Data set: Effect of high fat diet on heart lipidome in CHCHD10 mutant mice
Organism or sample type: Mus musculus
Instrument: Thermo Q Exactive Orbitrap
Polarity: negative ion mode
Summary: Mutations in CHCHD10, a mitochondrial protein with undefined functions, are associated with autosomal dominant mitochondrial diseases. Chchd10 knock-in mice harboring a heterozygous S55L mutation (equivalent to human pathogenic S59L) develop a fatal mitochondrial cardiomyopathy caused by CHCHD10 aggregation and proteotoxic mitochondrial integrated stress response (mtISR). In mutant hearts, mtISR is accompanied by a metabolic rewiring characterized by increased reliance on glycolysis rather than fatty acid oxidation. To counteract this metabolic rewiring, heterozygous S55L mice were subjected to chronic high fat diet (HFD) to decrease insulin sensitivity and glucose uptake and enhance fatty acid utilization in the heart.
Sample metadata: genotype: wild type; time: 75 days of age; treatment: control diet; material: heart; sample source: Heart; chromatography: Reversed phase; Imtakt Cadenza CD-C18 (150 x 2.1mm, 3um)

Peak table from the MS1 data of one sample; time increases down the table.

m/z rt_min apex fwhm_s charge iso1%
283.2641 18.57 7.3e4 8 - -
1567.0931 18.59 2.5e5 8 1 140
202.5512 18.61 1.7e5 8 - -
831.5301 18.63 4.2e5 9 - -
849.5906 18.63 3.1e5 11 - -
831.4900 18.63 2.2e5 8 - -
831.2238 18.63 1.9e5 10 - -
823.5636 18.65 3.6e5 13 - -
207.6506 18.65 3.6e5 11 - -
727.5297 18.65 3.3e5 9 - -
207.9013 18.65 1.9e5 9 - -
1562.1460 18.65 1.8e5 11 - -
249.9777 18.65 1.6e5 7 - -
1510.1167 18.65 1.3e5 9 - -
882.5632 18.65 1.3e5 9 - -
837.5849 18.65 1.3e5 13 - -
1574.1384 18.67 2.7e5 10 1 97
960.5524 18.67 2.3e5 11 - -
1035.5741 18.67 1.3e5 8 - -
971.6689 18.67 1.2e5 6 - -
242.1759 18.67 4.9e4 13 - -
914.5551 18.69 3.1e5 11 - -
1590.1691 18.69 3.0e5 11 1 116
826.5632 18.69 1.6e5 14 - -
812.5803 18.69 1.1e5 6 - -
762.5090 18.69 1.1e5 10 - -
235.9256 18.69 8.9e4 5 - -
207.7760 18.69 5.3e4 7 - -
906.5872 18.70 5.5e5 9 1 46
762.5452 18.70 5.0e5 9 1 52
1454.8738 18.70 2.7e5 11 1 63
1565.1481 18.70 2.5e5 6 - -
796.5815 18.70 1.4e5 6 - -
835.6085 18.70 1.3e5 9 - -
978.5263 18.70 1.0e5 8 - -
800.5596 18.72 5.4e5 10 - -
1277.8111 18.72 3.7e5 8 1 77
1498.0636 18.72 2.9e5 7 1 115
815.5665 18.72 2.4e5 21 - -
966.5680 18.72 1.8e5 10 - -
836.5802 18.72 1.7e5 7 - -
909.5987 18.72 1.4e5 7 - -
832.4923 18.72 1.4e5 6 - -
935.4633 18.72 1.2e5 5 - -
829.5779 18.72 1.1e5 5 - -
379.2684 18.72 1.0e5 10 - -
294.1788 18.72 7.6e4 8 - -
1561.1399 18.74 3.3e5 10 - -
811.5259 18.74 2.6e5 8 - -
701.5330 18.74 2.0e5 8 - -
915.5597 18.74 1.9e5 11 - -
960.5956 18.74 1.7e5 5 - -
1509.1064 18.74 1.5e5 7 - -
924.5892 18.74 1.3e5 12 - -
926.5119 18.74 1.2e5 7 - -
233.1543 18.74 1.2e5 12 - -
634.8819 18.74 1.1e5 9 - -
1476.0951 18.74 9.6e4 5 - -
312.1719 18.74 9.2e4 6 - -
687.5436 18.74 7.1e4 8 - -
796.5464 18.74 5.8e4 6 - -
843.5949 18.74 5.6e4 5 - -
726.5426 18.76 3.9e5 8 1 22
786.5455 18.76 3.4e5 9 1 45
840.5730 18.76 2.5e5 17 1 54
1502.1162 18.76 2.1e5 7 1 112
872.5642 18.76 2.1e5 14 - -
643.5265 18.76 1.8e5 15 - -
754.5422 18.76 1.7e5 6 1 61
565.5107 18.76 1.6e5 10 - -
833.5085 18.76 1.6e5 7 - -
1524.0806 18.76 1.4e5 6 1 122
1566.0874 18.76 1.3e5 5 - -
946.5792 18.76 1.1e5 6 - -
650.9489 18.76 7.7e4 8 - -
714.5063 18.76 7.7e4 6 - -
842.5305 18.78 2.6e5 7 1 57
954.6064 18.78 1.8e5 6 1 84
1466.0596 18.78 1.4e5 5 - -
850.5956 18.78 8.8e4 7 - -
1261.8153 18.80 4.9e5 7 1 79
784.5122 18.80 3.1e5 8 1 37
789.6100 18.80 2.7e5 8 - -
215.0099 18.80 2.4e5 362 - -
231.9315 18.80 1.7e5 10 - -
326.1876 18.80 9.5e4 6 - -
1207.7196 18.80 8.3e4 7 - -
1542.0864 18.82 4.6e5 16 1 99
869.6098 18.82 4.2e5 12 1 36
1183.7215 18.82 2.9e5 12 1 84
1493.0765 18.82 9.5e4 8 - -
1527.1209 18.84 3.7e5 11 - -
953.4741 18.84 2.6e5 5 - -
1554.1396 18.88 4.2e5 13 - -
896.4975 18.88 4.1e5 16 1 60
767.6368 18.88 4.1e5 10 - -
1510.0852 18.88 3.7e5 9 - -
1585.1378 18.88 1.9e5 7 - -
1365.9760 18.90 5.3e5 825 - -
767.0884 18.90 5.2e5 7 1 53
